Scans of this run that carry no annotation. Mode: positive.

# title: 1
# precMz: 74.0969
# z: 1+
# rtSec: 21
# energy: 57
m/e | I
74.097 | 9999
71.511 | 275
END

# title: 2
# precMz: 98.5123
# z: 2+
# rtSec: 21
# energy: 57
m/e | I
56.943 | 9999
72.938 | 8027
55.935 | 2907
87.005 | 2268
90.948 | 2119
113.964 | 1597
57.935 | 1120
131.974 | 945
96.009 | 707
108.959 | 652
50.022 | 499
161.627 | 467
118.446 | 465
115.647 | 454
57.943 | 440
128.838 | 433
50.202 | 408
END

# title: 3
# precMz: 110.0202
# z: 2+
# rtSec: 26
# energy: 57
m/e | I
87.004 | 9999
113.964 | 4397
131.974 | 2912
96.009 | 2064
72.938 | 1804
90.948 | 1088
98.513 | 458
77.999 | 440
99.948 | 393
62.202 | 359
82.217 | 278
END

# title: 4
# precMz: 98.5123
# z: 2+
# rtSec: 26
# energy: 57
m/e | I
56.943 | 9999
72.938 | 7621
55.935 | 2627
87.004 | 2258
90.948 | 2021
113.964 | 1876
131.974 | 782
58.657 | 635
58.053 | 566
82.991 | 541
END

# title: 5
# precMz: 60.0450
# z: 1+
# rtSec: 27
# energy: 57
m/e | I
60.045 | 9999
60.081 | 122
END

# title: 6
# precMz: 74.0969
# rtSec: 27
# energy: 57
m/e | I
74.097 | 9999
57.070 | 127
56.050 | 116
END

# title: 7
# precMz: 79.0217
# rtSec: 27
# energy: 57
m/e | I
63.998 | 9999
79.022 | 9320
61.011 | 2335
62.019 | 776
62.990 | 313
END

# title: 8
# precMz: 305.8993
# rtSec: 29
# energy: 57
m/e | I
226.893 | 9999
185.081 | 8266
264.873 | 6611
289.128 | 5932
97.065 | 5434
282.882 | 4868
243.120 | 4489
127.038 | 4328
72.938 | 4296
167.106 | 4213
164.857 | 4001
113.059 | 3816
63.948 | 3742
END

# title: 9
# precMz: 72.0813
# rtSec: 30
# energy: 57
m/e | I
55.055 | 9999
72.081 | 7768
57.058 | 4216
56.050 | 1122
53.039 | 537
52.213 | 131
END

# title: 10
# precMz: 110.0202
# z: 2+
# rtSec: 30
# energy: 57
m/e | I
87.004 | 9999
113.964 | 3962
131.974 | 2376
96.010 | 2032
72.938 | 1266
98.513 | 723
90.948 | 714
52.738 | 531
54.637 | 523
194.880 | 514
168.608 | 513
50.609 | 471
END

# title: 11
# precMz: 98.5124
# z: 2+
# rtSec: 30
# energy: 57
m/e | I
72.938 | 9999
56.943 | 9228
90.948 | 4060
55.935 | 3567
87.005 | 1981
113.964 | 1896
131.974 | 1077
108.958 | 986
57.935 | 765
57.045 | 525
73.938 | 486
124.132 | 372
121.200 | 372
107.322 | 351
END

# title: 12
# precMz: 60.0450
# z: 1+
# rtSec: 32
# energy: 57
m/e | I
60.045 | 9999
60.081 | 129
END

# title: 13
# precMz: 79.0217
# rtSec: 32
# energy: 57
m/e | I
63.998 | 9999
79.022 | 9438
61.011 | 2347
62.019 | 714
62.990 | 388
59.967 | 113
END

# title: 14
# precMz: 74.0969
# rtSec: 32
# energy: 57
m/e | I
74.097 | 9999
57.070 | 196
56.050 | 159
57.034 | 94
END

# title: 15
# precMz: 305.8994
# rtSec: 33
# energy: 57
m/e | I
226.894 | 9999
264.874 | 9560
83.050 | 7563
282.885 | 5390
145.050 | 5224
169.087 | 4270
208.884 | 4209
140.165 | 3659
240.803 | 3545
170.056 | 3440
END

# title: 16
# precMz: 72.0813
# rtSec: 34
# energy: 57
m/e | I
55.055 | 9999
72.081 | 7343
57.058 | 4467
56.050 | 1044
53.039 | 471
50.615 | 134
57.910 | 130
END

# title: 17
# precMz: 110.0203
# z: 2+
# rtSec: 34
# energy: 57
m/e | I
87.005 | 9999
113.964 | 3310
131.974 | 2082
96.010 | 2005
72.938 | 1076
62.590 | 684
66.982 | 644
122.856 | 633
187.214 | 619
69.307 | 602
79.881 | 601
71.712 | 589
158.583 | 586
63.914 | 583
67.278 | 580
END

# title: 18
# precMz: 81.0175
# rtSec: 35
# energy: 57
m/e | I
81.017 | 9999
65.994 | 9691
63.007 | 2272
64.015 | 645
64.986 | 344
61.011 | 111
END

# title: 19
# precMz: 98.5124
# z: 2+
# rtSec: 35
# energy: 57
m/e | I
56.943 | 9999
72.938 | 9535
90.948 | 4638
55.935 | 3269
87.004 | 1302
108.958 | 1249
131.974 | 1068
113.964 | 1054
57.935 | 807
87.754 | 499
117.177 | 484
96.010 | 472
71.930 | 466
57.943 | 453
130.185 | 451
158.833 | 436
91.949 | 427
76.507 | 363
END

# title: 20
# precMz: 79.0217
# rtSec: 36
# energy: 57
m/e | I
63.998 | 9999
79.022 | 9516
61.011 | 2348
62.019 | 690
62.990 | 381
END

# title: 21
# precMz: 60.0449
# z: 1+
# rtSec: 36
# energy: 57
m/e | I
60.045 | 9999
60.081 | 186
END

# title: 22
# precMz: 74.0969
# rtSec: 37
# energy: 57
m/e | I
74.097 | 9999
57.070 | 195
56.050 | 109
57.034 | 55
END

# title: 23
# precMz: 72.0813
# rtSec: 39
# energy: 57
m/e | I
55.055 | 9999
72.081 | 7719
57.058 | 4238
56.050 | 1100
53.039 | 510
55.339 | 155
52.705 | 144
END

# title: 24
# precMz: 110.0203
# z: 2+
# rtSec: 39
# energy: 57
m/e | I
87.004 | 9999
113.964 | 2849
96.010 | 2590
131.975 | 2524
72.938 | 1178
77.999 | 701
50.568 | 667
72.398 | 633
88.745 | 626
END

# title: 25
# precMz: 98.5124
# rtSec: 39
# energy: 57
m/e | I
72.938 | 9999
56.943 | 8036
90.948 | 4294
55.935 | 3872
87.005 | 1103
57.935 | 768
70.066 | 529
67.889 | 445
END

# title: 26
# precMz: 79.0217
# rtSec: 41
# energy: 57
m/e | I
63.998 | 9999
79.022 | 9569
61.011 | 2336
62.019 | 751
62.990 | 359
END

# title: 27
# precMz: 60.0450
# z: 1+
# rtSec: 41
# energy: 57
m/e | I
60.045 | 9999
60.081 | 179
END

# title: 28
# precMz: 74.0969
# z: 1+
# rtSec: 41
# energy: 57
m/e | I
74.097 | 9999
57.071 | 200
56.050 | 151
END

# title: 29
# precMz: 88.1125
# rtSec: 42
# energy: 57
m/e | I
88.113 | 9999
70.066 | 626
60.081 | 427
83.985 | 267
END

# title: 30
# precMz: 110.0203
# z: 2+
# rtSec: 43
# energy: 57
m/e | I
87.005 | 9999
113.964 | 3359
131.975 | 2108
96.010 | 1594
72.938 | 1356
100.081 | 1288
77.999 | 835
158.762 | 713
61.535 | 712
93.583 | 701
64.536 | 690
82.486 | 615
83.242 | 612
62.347 | 593
END

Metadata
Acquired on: Thermo Q Exactive HF hybrid Orbitrap
Run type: blank
Study: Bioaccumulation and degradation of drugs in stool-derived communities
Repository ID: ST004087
